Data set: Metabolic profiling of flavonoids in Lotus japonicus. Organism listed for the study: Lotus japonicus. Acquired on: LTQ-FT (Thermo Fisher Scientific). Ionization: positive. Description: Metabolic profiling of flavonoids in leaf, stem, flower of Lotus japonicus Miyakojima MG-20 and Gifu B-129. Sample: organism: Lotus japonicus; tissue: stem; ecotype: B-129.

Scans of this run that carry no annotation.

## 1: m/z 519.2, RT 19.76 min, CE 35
260.1;94, 420.5;9, 421.6;100

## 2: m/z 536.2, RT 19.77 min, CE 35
277.2;21, 360.3;25, 363.2;39, 373.4;29, 385.7;23, 397.7;31, 405.8;50, 407.4;24, 414.2;29, 438.3;23, 467.9;26, 487.2;27, 494.3;35, 500.0;33, 509.6;50, 517.4;27, 518.2;100, 519.4;76

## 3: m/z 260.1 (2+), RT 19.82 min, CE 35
98.0;100, 99.0;5, 242.1;24, 243.2;3

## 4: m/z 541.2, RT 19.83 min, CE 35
282.1;100, 409.0;8, 409.8;16, 410.6;7

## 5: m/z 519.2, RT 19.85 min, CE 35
242.3;4, 260.1;100, 420.9;11, 421.7;92

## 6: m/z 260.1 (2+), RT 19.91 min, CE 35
98.0;100, 99.1;6, 242.2;26

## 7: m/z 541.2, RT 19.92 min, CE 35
282.1;100, 409.3;13, 410.3;10

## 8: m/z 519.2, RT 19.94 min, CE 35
260.0;88, 420.6;5, 421.6;100

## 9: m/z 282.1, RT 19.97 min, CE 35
89.3;9, 120.0;8, 162.7;4, 184.3;19, 185.0;91, 186.1;8, 187.4;20, 201.6;9, 211.6;6, 232.5;100, 233.4;18, 236.4;8, 248.7;17, 263.4;15, 264.2;19

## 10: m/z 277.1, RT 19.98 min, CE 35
98.0;100, 99.0;4, 260.1;82, 261.2;5

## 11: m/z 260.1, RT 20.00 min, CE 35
98.0;100, 99.0;6, 140.1;3, 242.2;27, 243.2;3

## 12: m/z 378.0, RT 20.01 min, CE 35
308.0;6, 309.2;22, 310.0;100, 311.0;15

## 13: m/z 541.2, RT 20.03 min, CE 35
282.1;100, 410.3;6

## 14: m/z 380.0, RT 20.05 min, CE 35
309.9;16, 310.9;39, 311.9;100, 313.0;11

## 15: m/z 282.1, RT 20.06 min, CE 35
175.0;15, 184.3;42, 185.1;44, 191.5;22, 200.8;41, 201.8;18, 232.2;100, 232.9;79, 234.0;27, 234.8;36, 239.5;17, 241.1;20, 245.2;43, 245.9;19, 249.1;20, 263.3;20, 265.0;42, 274.2;16

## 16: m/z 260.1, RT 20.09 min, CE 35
98.0;100, 99.0;7, 140.0;4, 242.1;34, 243.2;11

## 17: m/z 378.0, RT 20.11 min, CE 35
308.0;6, 309.2;28, 309.9;100, 311.0;14

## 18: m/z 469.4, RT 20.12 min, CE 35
235.2;98, 289.0;90, 307.1;62, 311.1;43, 313.1;50, 338.4;78, 339.4;49, 340.3;55, 349.4;56, 354.9;45, 373.1;100, 421.9;51, 422.8;59, 424.0;52, 427.2;47, 450.1;54, 451.0;66, 452.0;57

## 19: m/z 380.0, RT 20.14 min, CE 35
310.0;22, 311.0;41, 311.9;100, 312.9;13

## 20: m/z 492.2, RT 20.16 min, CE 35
260.2;15, 278.0;6, 389.1;16, 390.2;3, 407.1;100, 408.1;19, 448.0;4

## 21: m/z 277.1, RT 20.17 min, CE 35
98.1;95, 99.1;3, 230.9;4, 235.0;6, 236.2;3, 237.0;27, 260.0;100, 261.0;5

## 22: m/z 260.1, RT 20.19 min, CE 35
98.0;100, 99.1;5, 140.1;6, 238.6;4, 242.2;35, 243.1;10

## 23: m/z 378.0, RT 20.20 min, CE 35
308.0;5, 309.2;22, 310.0;100, 311.0;13

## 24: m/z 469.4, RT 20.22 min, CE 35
235.3;21, 288.9;7, 297.2;6, 307.0;6, 341.2;6, 349.1;100, 350.2;8, 369.1;17, 422.0;8, 423.0;10, 424.0;9, 425.0;8, 434.1;7, 447.9;20, 450.0;7, 451.1;13, 452.0;9, 460.0;6

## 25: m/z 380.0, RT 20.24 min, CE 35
310.0;16, 311.1;39, 312.0;100, 313.0;13

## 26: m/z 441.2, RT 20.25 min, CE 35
145.0;5, 163.0;8, 262.0;12, 288.9;6, 324.9;100, 406.1;4, 423.9;30

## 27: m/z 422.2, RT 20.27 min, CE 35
204.2;11, 242.0;13, 260.1;54, 261.2;11, 291.0;8, 324.2;13, 356.3;8, 374.7;7, 381.0;8, 384.9;8, 398.4;13, 399.6;8, 403.1;15, 404.2;100, 405.1;30, 409.8;14, 410.5;12, 414.2;42

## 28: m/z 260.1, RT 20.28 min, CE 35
98.0;100, 99.0;9, 140.0;7, 238.5;4, 239.3;6, 242.1;32, 243.2;10

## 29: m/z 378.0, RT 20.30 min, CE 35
308.0;6, 309.2;24, 310.0;100, 311.0;13

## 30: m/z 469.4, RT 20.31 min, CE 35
235.2;17, 297.2;8, 349.1;100, 350.2;12, 364.2;7, 368.9;14, 404.4;7, 422.0;11, 423.2;10, 424.0;10, 425.1;8, 427.0;9, 428.6;6, 447.5;11, 450.2;9, 451.0;18, 452.1;17, 459.1;7

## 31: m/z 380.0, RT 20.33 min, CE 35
310.0;24, 311.0;43, 312.0;100, 313.0;12

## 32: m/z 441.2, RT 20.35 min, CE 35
145.1;3, 162.9;6, 262.0;13, 271.0;3, 289.1;4, 324.9;100, 423.2;9, 424.0;24

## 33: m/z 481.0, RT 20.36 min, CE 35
438.0;23, 439.0;13, 440.0;100, 440.9;17, 455.4;4, 457.4;18

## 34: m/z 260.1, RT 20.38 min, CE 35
98.0;100, 99.0;7, 140.0;8, 185.0;5, 218.0;3, 239.5;4, 242.2;28, 243.1;7

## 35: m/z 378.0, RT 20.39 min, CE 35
308.0;5, 309.2;26, 310.0;100, 311.1;13

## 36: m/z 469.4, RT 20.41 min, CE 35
297.3;36, 304.9;25, 306.1;57, 337.1;24, 339.1;100, 340.1;25, 348.9;87, 363.1;23, 421.7;28, 423.1;30, 424.0;49, 424.9;41, 426.9;29, 427.9;36, 434.1;44, 450.2;30, 451.3;47, 452.1;74

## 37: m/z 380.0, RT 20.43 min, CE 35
310.0;19, 311.1;54, 312.0;100, 313.0;12

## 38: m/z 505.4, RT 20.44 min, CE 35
271.2;100, 339.2;5, 343.1;5, 358.1;5, 371.2;6, 372.1;6, 376.1;6, 407.4;5, 429.0;7, 438.0;11, 457.9;20, 459.0;16, 460.1;36, 462.2;5, 486.0;15, 487.0;44, 488.1;18, 494.9;6

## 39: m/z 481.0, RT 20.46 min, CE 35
437.9;25, 439.2;22, 440.0;100, 441.0;17, 455.5;6, 456.7;5, 457.6;20

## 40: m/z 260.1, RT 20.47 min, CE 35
98.0;100, 99.1;7, 140.1;8, 184.9;6, 242.1;33, 243.1;6

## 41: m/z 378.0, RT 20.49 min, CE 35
307.9;4, 309.2;24, 310.0;100, 311.1;13

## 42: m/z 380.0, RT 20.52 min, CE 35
310.0;18, 311.0;39, 312.0;100, 313.0;12

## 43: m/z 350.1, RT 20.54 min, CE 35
139.1;5, 171.1;100, 303.2;6, 332.8;47

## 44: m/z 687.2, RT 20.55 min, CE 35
355.1;100

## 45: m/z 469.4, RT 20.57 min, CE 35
235.1;18, 297.2;16, 299.1;28, 306.1;13, 307.1;20, 329.2;21, 337.2;16, 339.1;35, 349.2;28, 387.2;18, 425.1;13, 426.4;9, 427.3;29, 427.9;100, 428.8;37, 437.0;14, 450.2;21, 451.1;28

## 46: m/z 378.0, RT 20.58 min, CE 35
308.1;5, 309.2;25, 310.0;100, 311.0;12

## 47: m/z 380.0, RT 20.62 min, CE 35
310.1;24, 311.1;46, 312.0;100, 313.1;12

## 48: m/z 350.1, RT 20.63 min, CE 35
139.1;4, 171.1;100, 297.0;5, 303.1;5, 332.3;6, 332.9;37

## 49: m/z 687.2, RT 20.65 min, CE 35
355.2;100

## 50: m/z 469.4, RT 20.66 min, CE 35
297.0;13, 298.9;6, 322.5;6, 329.1;100, 333.0;8, 337.1;11, 339.1;12, 347.3;13, 349.1;12, 423.1;10, 424.2;7, 427.2;8, 427.9;55, 428.9;11, 437.0;6, 450.3;17, 451.2;18, 452.2;9

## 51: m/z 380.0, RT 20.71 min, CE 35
309.9;19, 311.0;39, 311.9;100, 313.0;12

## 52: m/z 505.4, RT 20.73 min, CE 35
271.3;100, 319.1;6, 342.0;7, 355.1;6, 356.0;6, 357.1;6, 372.2;5, 373.1;9, 381.1;19, 438.1;16, 439.2;6, 456.9;7, 458.0;18, 459.0;8, 460.1;21, 486.2;21, 487.2;14, 488.2;17

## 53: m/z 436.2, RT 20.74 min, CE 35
259.3;6, 287.1;6, 288.2;14, 289.3;6, 322.2;15, 391.2;5, 417.9;100

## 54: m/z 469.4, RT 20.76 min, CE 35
185.0;6, 235.2;14, 237.1;4, 267.2;4, 297.1;9, 311.1;4, 329.1;100, 339.2;5, 347.2;14, 369.1;5, 411.3;9, 423.0;5, 428.0;4, 429.0;4, 447.8;4, 450.5;17, 451.3;7, 452.2;4

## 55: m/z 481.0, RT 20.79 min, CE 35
438.0;45, 439.0;12, 440.0;100, 441.0;15, 455.7;4, 456.8;6, 457.6;11

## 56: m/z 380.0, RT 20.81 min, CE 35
310.0;16, 311.1;58, 312.0;100, 312.9;12

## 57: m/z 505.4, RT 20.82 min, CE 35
271.3;100, 310.1;4, 316.1;5, 341.2;5, 357.1;7, 372.2;6, 376.0;9, 381.1;7, 407.5;4, 438.1;16, 458.1;9, 459.2;16, 460.2;28, 468.1;5, 486.0;9, 487.1;17, 488.0;11, 495.3;5

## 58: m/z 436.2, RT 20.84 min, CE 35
287.2;5, 288.1;11, 289.1;6, 322.1;9, 391.1;5, 417.9;100

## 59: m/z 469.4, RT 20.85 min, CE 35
235.3;44, 297.1;19, 308.2;19, 329.2;100, 346.9;20, 415.3;18, 422.0;18, 423.0;24, 424.0;20, 425.0;33, 427.2;27, 428.1;19, 433.0;24, 441.1;18, 450.1;77, 451.0;55, 452.1;34, 458.9;27

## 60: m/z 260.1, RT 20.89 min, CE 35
98.0;100, 99.1;7, 122.0;4, 140.1;9, 185.0;11, 213.0;5, 218.1;4, 219.0;5, 238.4;5, 239.3;4, 242.2;31, 243.1;12

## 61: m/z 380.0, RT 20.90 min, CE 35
309.9;17, 311.0;40, 311.9;100, 313.0;14

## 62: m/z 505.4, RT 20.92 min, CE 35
271.3;100, 316.2;6, 320.1;11, 341.1;7, 357.1;8, 363.2;10, 376.2;6, 415.1;15, 438.1;8, 446.2;7, 458.1;9, 459.1;15, 460.1;16, 463.7;6, 486.1;20, 487.1;31, 488.2;19, 495.6;8

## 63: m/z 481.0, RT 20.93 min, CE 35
438.0;16, 439.2;17, 440.0;100, 441.0;19, 457.5;17

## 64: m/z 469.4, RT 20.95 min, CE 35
235.2;50, 274.3;28, 292.0;27, 297.1;31, 308.3;29, 319.3;30, 337.0;26, 388.8;32, 423.1;48, 423.9;56, 427.1;37, 434.2;33, 445.7;26, 450.3;88, 451.1;100, 452.2;90, 453.2;26, 459.1;56

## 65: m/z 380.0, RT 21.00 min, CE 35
310.0;20, 310.9;41, 311.9;100, 312.9;12

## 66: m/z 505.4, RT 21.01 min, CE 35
185.0;12, 231.0;22, 271.3;70, 300.1;34, 302.1;13, 311.1;26, 320.1;59, 321.1;11, 329.2;32, 415.1;92, 416.2;22, 458.0;14, 459.1;10, 460.2;10, 468.1;10, 486.1;88, 487.2;100, 488.2;33

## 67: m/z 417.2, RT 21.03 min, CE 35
147.2;4, 148.1;4, 149.2;4, 150.1;5, 165.1;22, 166.2;4, 237.1;90, 238.1;11, 255.1;100, 256.1;13

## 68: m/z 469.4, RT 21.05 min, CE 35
235.3;100, 274.1;31, 292.0;34, 319.1;37, 337.0;31, 340.9;38, 421.8;33, 422.9;33, 423.9;60, 425.1;31, 427.0;57, 428.9;33, 434.2;34, 435.1;32, 450.1;61, 451.1;97, 452.1;92, 453.0;36

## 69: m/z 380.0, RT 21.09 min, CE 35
310.0;30, 311.0;43, 312.0;100, 313.0;11

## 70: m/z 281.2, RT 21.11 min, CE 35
83.1;11, 101.1;40, 119.0;100, 193.2;5, 204.9;7, 206.0;11, 207.0;6, 235.1;13, 239.0;73, 240.1;13, 241.1;8, 244.1;4, 246.1;6, 249.1;44, 250.1;9, 259.3;5, 263.1;8, 264.1;6

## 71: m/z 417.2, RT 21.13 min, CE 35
147.0;3, 148.1;5, 149.1;4, 150.1;3, 165.1;22, 166.3;4, 237.1;97, 238.2;12, 255.1;100, 256.1;10

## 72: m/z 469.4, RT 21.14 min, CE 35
233.3;43, 235.3;39, 307.2;30, 339.1;34, 349.2;29, 405.2;34, 409.0;32, 411.9;45, 422.2;31, 424.0;49, 425.0;61, 427.1;66, 427.8;34, 449.4;50, 450.5;90, 451.3;100, 452.2;89, 453.2;32

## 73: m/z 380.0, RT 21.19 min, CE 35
310.0;13, 310.9;47, 311.9;100, 312.9;13

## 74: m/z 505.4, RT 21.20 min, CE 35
271.2;100, 300.1;7, 320.2;10, 339.1;6, 343.1;8, 359.1;5, 363.2;18, 415.2;11, 416.2;6, 438.1;8, 457.9;14, 458.9;11, 460.1;44, 484.9;5, 486.1;29, 487.2;20, 488.1;15, 495.3;7
